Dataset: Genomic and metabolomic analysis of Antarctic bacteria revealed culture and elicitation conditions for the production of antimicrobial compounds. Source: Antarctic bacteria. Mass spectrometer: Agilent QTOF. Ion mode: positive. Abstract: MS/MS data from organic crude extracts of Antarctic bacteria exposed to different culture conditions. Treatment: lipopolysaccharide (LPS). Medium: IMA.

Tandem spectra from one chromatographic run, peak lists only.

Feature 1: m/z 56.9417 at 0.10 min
above 30% of base peak: 55.9336

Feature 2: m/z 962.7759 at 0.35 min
below 10%: 80.9514 158.9582 284.9012 361.8535 430.8386 480.8538 494.7531 506.7729
10-30%: 82.9489 216.9196 220.9277 282.8938 285.0007 288.9160 338.8424 350.8924
above 30% of base peak: 90.9769 226.9479

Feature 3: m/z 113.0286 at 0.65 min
below 10%: 51.9373 59.9277 59.9884 72.9384
10-30%: 54.0406 57.9327 68.9753 69.9623 85.0081
above 30% of base peak: 50.0144 55.9328

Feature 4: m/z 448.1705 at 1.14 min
below 10%: 53.0334 55.0114 57.0266 74.0493 86.0484 107.0001 138.0123
10-30%: 56.0420 58.0579 81.0222 84.0334 109.0144
above 30% of base peak: 137.0064

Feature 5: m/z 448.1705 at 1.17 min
below 10%: 55.0107 56.0447 57.0251 74.0503 75.0835 86.0491 101.0580 136.0205 138.0080 141.0802 194.0568
10-30%: 53.0325 58.0589 81.0233 84.0343 107.0002 109.0145
above 30% of base peak: 137.0072

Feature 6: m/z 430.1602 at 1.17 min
below 10%: 75.0836 84.0351 84.0689 85.0661 86.0498 141.0885 143.0710 204.0482
10-30%: 53.0317 55.0122 56.0438 58.0585 81.0248 101.0583 107.0011 109.0161 138.0088
above 30% of base peak: 137.0077

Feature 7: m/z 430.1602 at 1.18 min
below 10%: 55.0104 57.0263 59.0448 84.0357 85.0669 101.0604 107.0012 110.0177 118.0166 136.0199 138.0096 167.0375
10-30%: 53.0328 56.0423 58.0583 81.0240 109.0174
above 30% of base peak: 137.0067

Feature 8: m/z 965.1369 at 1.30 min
below 10%: 292.0307 539.0366
10-30%: 247.0088 291.0256 304.0600 326.9751 331.0588 332.0573 346.0712 384.0402 426.0428 484.1046 538.0379
above 30% of base peak: 325.9732 347.0820 348.0864 383.0346 483.1089

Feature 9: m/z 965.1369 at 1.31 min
10-30%: 247.0063 290.0135 291.0215 326.9656 331.0512 346.0623 426.0364 465.0883 484.0957 520.0164 537.0125 538.0286
above 30% of base peak: 325.9673 332.0506 347.0731 348.0779 383.0277 483.0977

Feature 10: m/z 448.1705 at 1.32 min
below 10%: 56.0341 58.0491 106.9816 108.9997 137.9879
10-30%: 74.0403 81.0125
above 30% of base peak: 136.9867

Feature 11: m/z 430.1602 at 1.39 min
below 10%: 53.0257 55.0041 68.0318 86.0407 106.9878 114.0771 148.0036 150.0219
10-30%: 56.0363 84.0238 109.0021 137.9959
above 30% of base peak: 58.0514 81.0138 136.9911

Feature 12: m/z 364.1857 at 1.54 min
below 10%: 60.0279 82.0144 84.0617 112.0774 121.0290 137.9896
10-30%: 57.0193 69.0514 84.0206
above 30% of base peak: 53.0241 55.0032 56.0344 58.0480 81.0110 86.0724 106.9828 108.9989 136.9855

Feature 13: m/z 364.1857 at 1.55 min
below 10%: 57.0183 68.0296 92.0313 111.0008 115.0255
10-30%: 58.0494 60.0268 84.0206 106.9849 124.1509
above 30% of base peak: 53.0246 55.0038 56.0345 69.0503 81.0107 86.0727 108.9990 136.9853

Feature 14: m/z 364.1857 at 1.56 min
below 10%: 60.0288 63.0058 82.0135
10-30%: 55.0036 57.0178 59.0328 70.0471 70.0548 84.0219 106.9851
above 30% of base peak: 53.0240 56.0336 58.0495 69.0522 81.0114 86.0730 109.0007 136.9865

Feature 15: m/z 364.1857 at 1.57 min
below 10%: 58.0144 59.0339 107.9830 118.0317
10-30%: 53.0235 57.0174 58.0491 60.0272 84.0205 90.0046 106.9816 108.9972
above 30% of base peak: 55.0039 56.0335 69.0509 81.0115 86.0721 136.9857

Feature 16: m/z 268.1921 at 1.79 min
10-30%: 53.0363 66.0464 79.0251 91.0536 117.0584 118.0644 128.0613 129.0648 139.0518 166.0654 182.0771 183.0954
above 30% of base peak: 65.0381 77.0366 80.0480 140.0552 167.0704 168.0762

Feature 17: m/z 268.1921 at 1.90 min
10-30%: 51.0221 65.0380 66.0452 93.0575 106.0631 117.0568 128.0602 129.0689 169.0834 182.0894
above 30% of base peak: 77.0374 80.0492 91.0539 107.0594 118.0634 166.0649 167.0716 168.0799

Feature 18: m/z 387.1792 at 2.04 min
below 10%: 55.0492 65.0326 78.0314 80.0471 88.0124 91.0452 104.0452 106.0638
10-30%: 70.0570 103.0418
above 30% of base peak: 77.0295 79.0455 105.0579

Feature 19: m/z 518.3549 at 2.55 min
below 10%: 109.1004
10-30%: 55.0253 59.0606 67.0671 81.0811 91.0695 103.0712 105.0820 273.1700 287.2147 375.2274
above 30% of base peak: 55.0700 69.0786 77.0501 86.1104 90.0670 251.0881 314.1290

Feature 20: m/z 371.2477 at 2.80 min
below 10%: 158.0935 184.1134 325.1667
10-30%: 157.0879 182.0934
above 30% of base peak: 339.1838 340.1857

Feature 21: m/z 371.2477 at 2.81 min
below 10%: 77.0405 145.0785 158.0943 181.0847 182.0948 198.1250 324.1591 325.1643 326.1689 341.1973 355.2137
10-30%: 157.0872 184.1110
above 30% of base peak: 339.1850 340.1855

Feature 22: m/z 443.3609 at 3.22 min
below 10%: 94.0373 122.0315
10-30%: 65.0380
above 30% of base peak: 93.0324 121.0276

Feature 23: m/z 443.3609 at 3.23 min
below 10%: 57.0689 72.0781 122.0303
above 30% of base peak: 65.0377 93.0327 121.0275
